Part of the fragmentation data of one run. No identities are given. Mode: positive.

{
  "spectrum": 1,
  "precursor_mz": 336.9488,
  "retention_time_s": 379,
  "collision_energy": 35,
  "mz_values": [336.950, 318.940, 301.788, 249.058, 174.896, 156.886, 137.180, 103.076, 81.095, 78.000, 75.064, 59.049, 57.070],
  "intensity_values": [100, 23, 14, 14, 50, 35, 13, 38, 15, 14, 16, 49, 17]
}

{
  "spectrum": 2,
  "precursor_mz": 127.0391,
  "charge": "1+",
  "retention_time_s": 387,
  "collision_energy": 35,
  "mz_values": [119.260, 84.081, 71.391, 70.877, 68.769, 58.065, 56.678, 56.590],
  "intensity_values": [17, 100, 18, 18, 18, 27, 17, 17]
}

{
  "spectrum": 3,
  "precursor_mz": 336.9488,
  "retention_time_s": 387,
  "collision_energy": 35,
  "mz_values": [336.950, 318.940, 273.179, 231.092, 219.055, 195.175, 174.896, 156.886, 103.076, 68.923, 63.975, 59.049, 57.070],
  "intensity_values": [100, 18, 13, 13, 13, 13, 36, 38, 23, 13, 14, 33, 13]
}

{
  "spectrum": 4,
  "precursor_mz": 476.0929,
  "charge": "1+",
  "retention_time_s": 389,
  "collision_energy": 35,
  "mz_values": [395.239, 257.022, 255.869, 216.064, 162.936, 136.941, 117.941, 98.858, 60.056, 50.064],
  "intensity_values": [43, 41, 46, 100, 49, 45, 37, 44, 74, 38]
}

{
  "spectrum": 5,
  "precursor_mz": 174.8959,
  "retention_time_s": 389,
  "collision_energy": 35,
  "mz_values": [164.012, 146.903, 130.044, 100.076],
  "intensity_values": [18, 16, 16, 100]
}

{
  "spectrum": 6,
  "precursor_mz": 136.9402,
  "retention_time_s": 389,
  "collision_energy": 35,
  "mz_values": [119.036, 110.035, 109.018, 95.086, 89.050, 82.890, 81.070, 60.982, 56.023],
  "intensity_values": [59, 51, 43, 45, 45, 41, 100, 45, 39]
}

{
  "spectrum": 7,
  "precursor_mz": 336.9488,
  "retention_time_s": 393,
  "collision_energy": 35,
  "mz_values": [336.949, 318.940, 251.932, 174.897, 156.886, 103.076, 85.102, 75.942, 71.086, 65.083, 59.049, 57.070, 56.976],
  "intensity_values": [100, 29, 23, 43, 40, 45, 23, 21, 38, 20, 61, 24, 20]
}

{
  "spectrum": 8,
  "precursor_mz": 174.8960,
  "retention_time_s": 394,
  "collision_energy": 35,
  "mz_values": [100.076, 96.926, 72.104, 59.049],
  "intensity_values": [100, 15, 16, 14]
}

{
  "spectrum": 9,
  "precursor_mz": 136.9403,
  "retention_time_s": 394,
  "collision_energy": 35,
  "mz_values": [119.036, 95.086, 81.070, 72.014, 67.009],
  "intensity_values": [100, 53, 91, 41, 41]
}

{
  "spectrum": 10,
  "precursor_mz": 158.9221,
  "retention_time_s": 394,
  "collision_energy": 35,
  "mz_values": [122.263, 114.301, 96.504, 69.622, 58.430, 53.971, 51.899, 51.704],
  "intensity_values": [84, 84, 82, 83, 87, 85, 90, 100]
}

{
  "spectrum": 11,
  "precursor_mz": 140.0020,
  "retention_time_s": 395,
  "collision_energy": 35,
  "mz_values": [119.956, 107.258, 102.757, 98.984, 81.211, 69.034, 66.583, 57.714, 51.250],
  "intensity_values": [33, 29, 37, 100, 31, 66, 35, 32, 30]
}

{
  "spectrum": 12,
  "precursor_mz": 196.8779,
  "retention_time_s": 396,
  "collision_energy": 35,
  "mz_values": [196.879, 193.104, 72.889, 63.044],
  "intensity_values": [100, 43, 41, 43]
}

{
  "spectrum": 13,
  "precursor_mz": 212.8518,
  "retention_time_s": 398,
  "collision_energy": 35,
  "mz_values": [212.853, 94.934, 94.930, 62.052, 61.993],
  "intensity_values": [100, 17, 35, 18, 18]
}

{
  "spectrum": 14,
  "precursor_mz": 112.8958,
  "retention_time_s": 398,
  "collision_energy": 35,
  "mz_values": [112.896, 98.811, 84.104, 68.767, 63.191, 52.106],
  "intensity_values": [85, 100, 75, 98, 81, 88]
}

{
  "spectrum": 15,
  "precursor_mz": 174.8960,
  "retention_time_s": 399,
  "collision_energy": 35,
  "mz_values": [133.936, 100.076, 58.066],
  "intensity_values": [12, 100, 17]
}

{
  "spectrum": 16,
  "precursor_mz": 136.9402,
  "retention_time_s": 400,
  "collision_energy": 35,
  "mz_values": [119.036, 94.040, 81.070, 79.055],
  "intensity_values": [85, 67, 100, 47]
}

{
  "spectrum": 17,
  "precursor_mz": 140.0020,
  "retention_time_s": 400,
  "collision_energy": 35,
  "mz_values": [135.079, 108.913, 98.984, 81.045, 74.095, 69.034, 50.036],
  "intensity_values": [56, 52, 100, 48, 48, 62, 51]
}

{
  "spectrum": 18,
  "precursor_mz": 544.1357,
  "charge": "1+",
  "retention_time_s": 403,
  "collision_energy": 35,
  "mz_values": [544.138, 360.008, 324.733, 212.852, 157.173, 57.964],
  "intensity_values": [100, 5, 5, 14, 5, 5]
}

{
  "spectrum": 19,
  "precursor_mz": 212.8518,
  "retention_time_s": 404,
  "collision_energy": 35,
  "mz_values": [212.853, 185.941, 143.118, 112.113, 99.070, 84.081],
  "intensity_values": [100, 21, 19, 28, 19, 17]
}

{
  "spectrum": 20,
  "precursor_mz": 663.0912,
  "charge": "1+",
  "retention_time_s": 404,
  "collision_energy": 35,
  "mz_values": [612.424, 543.135, 527.160, 331.411, 185.106, 173.000, 158.922, 153.039, 149.995, 149.975, 123.148],
  "intensity_values": [8, 34, 100, 8, 9, 9, 57, 8, 13, 11, 7]
}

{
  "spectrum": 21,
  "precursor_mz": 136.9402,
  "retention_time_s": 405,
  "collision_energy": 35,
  "mz_values": [133.051, 119.036, 111.016, 110.881, 110.035, 95.086, 94.040, 81.070, 62.949, 62.896, 53.021],
  "intensity_values": [37, 100, 33, 34, 43, 43, 47, 85, 34, 33, 33]
}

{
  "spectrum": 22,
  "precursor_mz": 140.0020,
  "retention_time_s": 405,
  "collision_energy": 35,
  "mz_values": [122.143, 98.985, 86.102, 69.034],
  "intensity_values": [41, 100, 50, 75]
}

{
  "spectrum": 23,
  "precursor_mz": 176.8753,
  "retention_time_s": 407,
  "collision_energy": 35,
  "mz_values": [176.876, 95.118, 79.987, 64.054, 60.086, 57.015],
  "intensity_values": [100, 19, 15, 20, 17, 18]
}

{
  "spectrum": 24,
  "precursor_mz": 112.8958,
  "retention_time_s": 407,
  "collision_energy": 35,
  "mz_values": [112.896, 100.616, 93.168, 88.438, 76.645, 53.283, 53.185, 52.178],
  "intensity_values": [100, 52, 52, 53, 58, 56, 48, 53]
}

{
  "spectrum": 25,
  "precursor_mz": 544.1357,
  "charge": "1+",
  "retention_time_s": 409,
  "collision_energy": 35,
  "mz_values": [544.139, 512.365, 266.047, 212.852, 140.892, 62.077],
  "intensity_values": [47, 39, 43, 100, 42, 48]
}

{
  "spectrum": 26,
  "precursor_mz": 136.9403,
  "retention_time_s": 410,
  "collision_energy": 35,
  "mz_values": [119.036, 94.919, 92.025, 81.070],
  "intensity_values": [90, 42, 52, 100]
}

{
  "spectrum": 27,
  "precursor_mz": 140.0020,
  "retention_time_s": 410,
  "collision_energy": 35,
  "mz_values": [98.985, 74.998, 69.034],
  "intensity_values": [94, 51, 100]
}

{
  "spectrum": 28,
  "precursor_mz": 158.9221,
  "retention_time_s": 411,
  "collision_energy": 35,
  "mz_values": [101.469, 81.853, 78.440, 74.708, 72.081, 72.045, 64.550, 56.656, 54.347, 52.692],
  "intensity_values": [81, 71, 72, 72, 78, 100, 68, 68, 65, 75]
}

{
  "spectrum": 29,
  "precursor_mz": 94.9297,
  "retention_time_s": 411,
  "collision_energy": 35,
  "mz_values": [94.930, 63.974],
  "intensity_values": [100, 66]
}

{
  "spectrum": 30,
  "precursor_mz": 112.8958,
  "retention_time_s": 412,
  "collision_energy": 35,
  "mz_values": [112.896, 103.593, 81.424, 81.367, 73.860, 63.471],
  "intensity_values": [100, 68, 65, 68, 60, 62]
}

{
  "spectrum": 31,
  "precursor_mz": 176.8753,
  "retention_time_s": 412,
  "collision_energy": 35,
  "mz_values": [176.876, 134.155, 107.073, 100.871, 66.963],
  "intensity_values": [100, 18, 15, 14, 16]
}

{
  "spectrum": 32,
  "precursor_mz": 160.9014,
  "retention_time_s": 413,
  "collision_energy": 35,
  "mz_values": [160.902, 154.822, 143.143, 78.952, 77.092],
  "intensity_values": [100, 50, 50, 42, 57]
}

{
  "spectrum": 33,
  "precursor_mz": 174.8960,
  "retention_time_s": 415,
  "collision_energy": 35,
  "mz_values": [119.035, 100.076, 84.546, 76.198, 70.111, 65.711, 59.842],
  "intensity_values": [18, 100, 19, 18, 18, 18, 18]
}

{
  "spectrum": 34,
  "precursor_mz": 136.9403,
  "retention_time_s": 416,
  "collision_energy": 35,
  "mz_values": [119.036, 116.923, 81.070],
  "intensity_values": [93, 64, 100]
}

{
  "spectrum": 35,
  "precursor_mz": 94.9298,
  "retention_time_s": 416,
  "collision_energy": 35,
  "mz_values": [93.267, 66.503, 59.081, 53.998],
  "intensity_values": [53, 61, 50, 100]
}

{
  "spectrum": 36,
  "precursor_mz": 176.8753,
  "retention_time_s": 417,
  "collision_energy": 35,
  "mz_values": [176.876, 164.017, 111.079, 105.907],
  "intensity_values": [100, 12, 21, 15]
}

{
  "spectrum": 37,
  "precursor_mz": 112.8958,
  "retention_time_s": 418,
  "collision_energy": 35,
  "mz_values": [112.896, 106.870],
  "intensity_values": [100, 71]
}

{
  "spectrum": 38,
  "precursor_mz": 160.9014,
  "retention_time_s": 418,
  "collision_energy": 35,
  "mz_values": [160.902, 142.138, 84.418, 82.488, 69.607, 63.616, 58.676, 57.802, 57.378, 55.830, 50.920, 50.121],
  "intensity_values": [100, 48, 51, 52, 53, 50, 58, 51, 45, 52, 57, 58]
}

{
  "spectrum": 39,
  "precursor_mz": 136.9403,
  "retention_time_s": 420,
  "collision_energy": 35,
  "mz_values": [119.036, 81.070, 64.021, 54.939],
  "intensity_values": [77, 100, 55, 49]
}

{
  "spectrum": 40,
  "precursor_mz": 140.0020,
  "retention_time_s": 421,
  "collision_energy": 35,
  "mz_values": [112.065, 67.974, 52.059, 51.029],
  "intensity_values": [100, 80, 95, 82]
}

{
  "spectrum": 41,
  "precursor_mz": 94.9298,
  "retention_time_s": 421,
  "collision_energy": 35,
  "mz_values": [94.930, 80.147, 76.379, 67.638, 57.817, 57.765],
  "intensity_values": [100, 19, 18, 18, 16, 14]
}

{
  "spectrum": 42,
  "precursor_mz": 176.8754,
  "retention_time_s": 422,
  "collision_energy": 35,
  "mz_values": [176.876, 126.141, 102.071, 100.045, 64.941, 63.990],
  "intensity_values": [100, 1, 1, 1, 1, 1]
}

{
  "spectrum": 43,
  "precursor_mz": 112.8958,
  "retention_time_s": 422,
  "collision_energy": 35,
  "mz_values": [112.896, 108.679, 93.256, 92.904, 69.724, 54.176],
  "intensity_values": [100, 37, 34, 38, 33, 38]
}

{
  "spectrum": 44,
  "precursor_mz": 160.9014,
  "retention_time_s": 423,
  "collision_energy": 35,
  "mz_values": [160.902, 146.924, 96.108, 50.908],
  "intensity_values": [100, 14, 13, 13]
}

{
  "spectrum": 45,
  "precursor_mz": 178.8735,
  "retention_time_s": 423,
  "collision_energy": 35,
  "mz_values": [178.874, 148.070, 127.685, 91.717, 68.902, 68.793, 65.165, 60.606, 57.796],
  "intensity_values": [100, 2, 2, 2, 2, 2, 2, 2, 2]
}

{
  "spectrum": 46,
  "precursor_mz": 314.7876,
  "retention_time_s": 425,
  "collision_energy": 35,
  "mz_values": [277.236, 238.031, 223.178, 195.794, 178.874, 176.876, 143.057, 96.928, 94.930, 93.110, 58.077, 56.071],
  "intensity_values": [2, 2, 2, 1, 7, 100, 2, 2, 2, 1, 1, 1]
}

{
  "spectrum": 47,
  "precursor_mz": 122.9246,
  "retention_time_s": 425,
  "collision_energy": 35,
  "mz_values": [104.128, 80.050, 52.923, 51.903],
  "intensity_values": [61, 100, 54, 53]
}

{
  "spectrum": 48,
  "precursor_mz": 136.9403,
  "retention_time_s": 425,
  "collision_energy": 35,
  "mz_values": [136.941, 116.061, 93.115, 74.910, 65.089],
  "intensity_values": [100, 40, 38, 39, 35]
}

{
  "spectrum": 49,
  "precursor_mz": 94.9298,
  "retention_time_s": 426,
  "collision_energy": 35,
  "mz_values": [94.930, 75.953, 53.998],
  "intensity_values": [100, 3, 3]
}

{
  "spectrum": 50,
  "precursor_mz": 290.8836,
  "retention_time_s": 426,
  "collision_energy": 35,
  "mz_values": [192.907, 94.930],
  "intensity_values": [1, 100]
}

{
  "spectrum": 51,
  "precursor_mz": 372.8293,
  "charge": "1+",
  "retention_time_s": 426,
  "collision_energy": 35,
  "mz_values": [176.876],
  "intensity_values": [100]
}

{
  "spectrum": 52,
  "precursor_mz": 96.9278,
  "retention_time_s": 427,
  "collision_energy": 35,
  "mz_values": [96.928, 77.197, 66.496, 66.173, 65.031],
  "intensity_values": [100, 12, 14, 15, 13]
}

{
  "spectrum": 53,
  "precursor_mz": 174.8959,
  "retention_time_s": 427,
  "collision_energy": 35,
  "mz_values": [161.169, 59.938, 54.939],
  "intensity_values": [100, 100, 87]
}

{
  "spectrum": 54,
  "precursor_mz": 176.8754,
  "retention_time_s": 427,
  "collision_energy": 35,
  "mz_values": [176.876],
  "intensity_values": [100]
}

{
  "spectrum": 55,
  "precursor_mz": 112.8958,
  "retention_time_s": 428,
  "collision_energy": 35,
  "mz_values": [112.896, 102.012, 95.475, 79.500, 74.658, 63.493, 60.466, 57.193, 56.371],
  "intensity_values": [100, 16, 16, 16, 16, 15, 18, 13, 17]
}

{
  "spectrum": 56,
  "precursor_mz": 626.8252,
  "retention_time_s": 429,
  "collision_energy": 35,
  "mz_values": [332.896, 234.918, 176.876, 136.941],
  "intensity_values": [49, 78, 2, 100]
}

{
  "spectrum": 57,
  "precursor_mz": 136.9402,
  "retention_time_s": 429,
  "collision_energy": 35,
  "mz_values": [136.940, 132.142, 60.064, 57.027],
  "intensity_values": [100, 68, 59, 57]
}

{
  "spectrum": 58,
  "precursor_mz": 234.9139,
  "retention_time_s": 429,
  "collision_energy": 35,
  "mz_values": [136.941],
  "intensity_values": [100]
}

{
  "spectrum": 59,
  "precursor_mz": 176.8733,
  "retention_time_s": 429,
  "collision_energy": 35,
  "mz_values": [176.876],
  "intensity_values": [100]
}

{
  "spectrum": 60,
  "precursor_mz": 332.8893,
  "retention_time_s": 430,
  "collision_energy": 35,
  "mz_values": [234.918, 136.941],
  "intensity_values": [4, 100]
}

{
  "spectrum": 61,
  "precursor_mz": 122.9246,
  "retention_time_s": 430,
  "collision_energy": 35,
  "mz_values": [113.078, 104.109, 94.930, 80.050],
  "intensity_values": [40, 40, 60, 100]
}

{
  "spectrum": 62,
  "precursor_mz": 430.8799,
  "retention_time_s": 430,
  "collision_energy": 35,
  "mz_values": [234.918, 136.941],
  "intensity_values": [48, 100]
}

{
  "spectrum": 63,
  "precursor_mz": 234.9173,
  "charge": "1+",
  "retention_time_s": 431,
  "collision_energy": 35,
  "mz_values": [136.941],
  "intensity_values": [100]
}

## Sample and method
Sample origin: Vibrio cholerae
Acquired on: Thermo Fusion Orbitrap
Study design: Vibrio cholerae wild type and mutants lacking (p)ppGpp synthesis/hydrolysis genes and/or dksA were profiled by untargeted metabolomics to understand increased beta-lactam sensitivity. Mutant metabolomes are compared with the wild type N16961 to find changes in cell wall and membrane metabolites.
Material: bacterial cells
Method: hilic pos
Strain: N16961 background
This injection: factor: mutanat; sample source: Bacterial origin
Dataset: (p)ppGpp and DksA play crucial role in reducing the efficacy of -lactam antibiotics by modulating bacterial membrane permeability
